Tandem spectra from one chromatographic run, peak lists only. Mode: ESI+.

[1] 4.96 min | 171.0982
peak	m/z	abundance
1	97.1001	13.5
2	148.0168	20.1
3	152.9981	14.5
4	153.1125	13.2
5	155.1001	27.2
6	171.0999	100.0

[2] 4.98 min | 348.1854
peak	m/z	abundance
1	92.0559	27.2
2	127.0760	22.3
3	142.0931	23.7
4	149.0284	24.6
5	163.0730	18.8
6	177.0420	25.0
7	177.0846	16.1
8	195.1324	19.6
9	196.1098	13.4
10	200.1364	19.2
11	203.0906	16.1
12	208.1753	20.5
13	213.0698	17.4
14	217.0703	20.5
15	219.0449	31.7
16	219.0981	21.9
17	235.1393	14.7
18	249.1584	20.1
19	249.1867	18.3
20	260.2011	22.3
21	261.1106	33.5
22	265.2198	18.8
23	266.2083	17.9
24	273.1418	16.5
25	275.2043	20.5
26	277.1916	34.8
27	285.0880	14.7
28	311.1024	18.3
29	311.1790	15.2
30	311.2263	20.5
31	325.1690	19.2
32	329.1965	20.1
33	329.2385	24.1
34	346.1106	12.9
35	346.2773	16.5
36	348.1901	100.0

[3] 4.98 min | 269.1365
peak	m/z	abundance
1	106.0777	12.4
2	111.0810	11.3
3	143.0811	10.7
4	156.1379	10.9
5	187.0328	10.3
6	206.1938	6.6
7	211.0684	15.0
8	212.1817	9.5
9	217.1468	8.5
10	221.1472	5.8
11	229.1903	6.8
12	249.0996	10.3
13	251.1653	10.9
14	251.2399	8.2
15	252.2055	9.7
16	267.1492	22.3
17	269.1326	100.0

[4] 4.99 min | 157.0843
peak	m/z	abundance
1	96.0923	12.1
2	97.0625	10.7
3	106.0326	6.9
4	138.1006	11.9
5	141.0924	8.9
6	157.0865	100.0

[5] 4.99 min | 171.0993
peak	m/z	abundance
1	95.0774	13.8
2	108.0880	15.9
3	125.1300	15.6
4	130.1177	20.3
5	130.9584	15.0
6	131.0615	13.5
7	131.9748	18.2
8	153.1264	27.6
9	155.1060	15.6
10	157.1028	17.1
11	171.0974	100.0

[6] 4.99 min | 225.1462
peak	m/z	abundance
1	93.0717	11.0
2	99.0849	10.0
3	127.0790	9.6
4	135.1196	12.9
5	137.0918	15.3
6	137.1364	12.5
7	139.0997	10.2
8	149.0839	7.9
9	167.1075	13.0
10	167.1465	7.6
11	177.0578	9.1
12	177.9647	12.3
13	178.0559	9.3
14	189.1080	2.1
15	191.1434	10.6
16	207.0709	8.9
17	207.1151	8.3
18	207.1495	13.8
19	207.1761	7.9
20	209.1646	11.5
21	225.1445	100.0

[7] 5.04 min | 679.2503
peak	m/z	abundance
1	337.1044	55.9
2	338.1035	7.2
3	365.1360	100.0
4	366.0787	4.1
5	366.1398	22.6
6	367.1402	3.4

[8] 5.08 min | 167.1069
peak	m/z	abundance
1	84.9475	5.3
2	93.0679	12.4
3	95.0805	12.3
4	105.0375	5.0
5	125.0864	7.0
6	141.0591	6.5
7	143.9970	8.8
8	164.0233	5.5
9	167.1089	100.0

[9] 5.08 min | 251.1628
peak	m/z	abundance
1	101.0651	7.4
2	139.0719	7.1
3	160.9852	5.9
4	177.0857	9.4
5	183.0963	11.5
6	187.1370	8.5
7	209.1579	4.8
8	209.1841	8.2
9	217.0543	8.2
10	233.1034	7.3
11	233.1337	10.0
12	249.1289	4.8
13	251.1625	100.0

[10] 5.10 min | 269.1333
peak	m/z	abundance
1	74.9358	11.5
2	99.0661	12.8
3	113.0837	10.9
4	155.1098	7.4
5	157.0893	12.5
6	165.1035	12.1
7	165.1266	8.9
8	168.9836	9.6
9	171.1211	7.7
10	175.0744	5.7
11	183.1098	7.7
12	183.1728	11.7
13	189.0572	8.5
14	190.0952	8.1
15	201.1039	8.7
16	203.1430	12.8
17	205.7578	6.4
18	206.1889	7.7
19	207.1744	15.3
20	211.1457	9.4
21	227.2120	7.7
22	238.1948	11.5
23	250.1791	11.1
24	251.0702	5.1
25	252.9273	5.3
26	252.9981	8.5
27	253.1482	9.4
28	253.2155	11.1
29	267.0605	8.9
30	267.0883	9.1
31	267.1548	77.4
32	267.2309	8.5
33	269.1329	100.0

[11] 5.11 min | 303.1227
peak	m/z	abundance
1	83.0804	48.4
2	92.0532	64.5
3	123.0816	41.9
4	125.0974	85.0
5	131.0736	54.9
6	174.1259	47.3
7	207.1395	65.6
8	224.2273	18.3
9	242.1087	31.2
10	245.0582	74.2
11	245.0771	67.8
12	249.0764	43.0
13	249.1376	57.0
14	257.0716	98.9
15	259.0150	29.0
16	263.1555	71.0
17	266.1990	57.0
18	268.2360	47.3
19	268.9832	37.6
20	270.0994	29.0
21	285.1870	48.4
22	286.9508	75.3
23	301.1153	100.0
24	301.1798	57.0

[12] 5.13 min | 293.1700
peak	m/z	abundance
1	95.0503	77.9
2	107.0305	29.5
3	131.0826	44.2
4	149.0733	28.4
5	159.0683	36.8
6	163.0498	40.0
7	181.1274	52.6
8	183.1175	55.8
9	189.1056	100.0
10	195.1274	76.8
11	201.1702	60.0
12	217.1374	35.8
13	221.0600	27.4
14	222.0843	29.5
15	232.1657	45.3
16	233.0592	84.2
17	233.1252	35.8
18	233.2163	53.7
19	239.1659	80.0
20	240.0409	67.3
21	267.0674	33.7
22	269.0524	47.4
23	272.0001	50.5
24	274.1603	47.4
25	275.1247	62.1
26	275.1845	58.9
27	275.2058	55.8
28	277.1618	48.4
29	277.1869	75.8
30	285.0586	46.3
31	291.1805	50.5

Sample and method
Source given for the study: environmental samples
MS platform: maXis
Sample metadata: method: reverse phase C18, positive ESI, maXis II; setting: temperate forest facility; treatment: cadaver decomposition; material: soil swab near human cadaver
Dataset: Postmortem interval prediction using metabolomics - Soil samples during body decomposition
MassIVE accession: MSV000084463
